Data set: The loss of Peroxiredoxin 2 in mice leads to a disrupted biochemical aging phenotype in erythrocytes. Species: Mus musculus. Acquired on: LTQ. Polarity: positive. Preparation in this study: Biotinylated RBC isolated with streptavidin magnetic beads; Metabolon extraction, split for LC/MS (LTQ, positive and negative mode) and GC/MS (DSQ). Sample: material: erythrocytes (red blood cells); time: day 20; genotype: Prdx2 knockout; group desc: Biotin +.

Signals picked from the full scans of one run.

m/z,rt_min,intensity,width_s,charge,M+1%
411.0,4.36,4.4e4,6,-,-
117.2,4.36,1.9e4,16,-,-
445.2,4.36,1.1e4,3,-,-
370.3,4.36,9.5e3,4,-,-
552.4,4.37,1.4e4,3,-,-
524.1,4.37,9.4e3,4,-,-
319.0,4.38,1.4e4,2,-,-
412.6,4.39,1.8e4,7,-,-
403.3,4.39,1.2e4,6,-,-
320.1,4.39,1.0e4,6,-,-
333.4,4.39,1.3e4,4,-,-
416.4,4.39,1.1e4,2,-,-
567.1,4.40,2.0e4,2,-,-
273.1,4.41,3.6e4,5,-,-
413.2,4.41,2.1e4,3,-,-
116.2,4.41,1.9e4,52,-,-
140.2,4.41,1.6e4,16,-,-
664.2,4.41,1.2e4,2,1,45
420.2,4.41,1.1e4,10,-,-
382.1,4.42,5.1e4,2,-,-
618.2,4.42,2.1e4,2,1,54
581.8,4.42,1.1e4,3,-,-
338.1,4.43,3.6e4,4,-,-
810.6,4.43,2.9e4,9,-,-
281.1,4.43,2.5e4,3,-,-
346.0,4.43,2.1e4,3,-,-
303.2,4.43,1.7e4,8,-,-
340.2,4.43,1.3e4,8,-,-
400.3,4.43,1.1e4,4,-,-
410.5,4.43,3.8e4,3,-,-
343.3,4.43,1.8e4,6,-,-
347.0,4.43,1.5e4,3,-,-
596.5,4.43,1.3e4,2,-,-
353.2,4.44,1.0e4,9,-,-
328.2,4.45,1.9e4,2,-,-
412.5,4.45,2.0e4,2,-,-
611.2,4.45,1.5e4,2,-,-
310.0,4.45,1.5e4,2,-,-
630.9,4.45,1.2e4,3,-,-
465.2,4.45,1.1e4,2,-,-
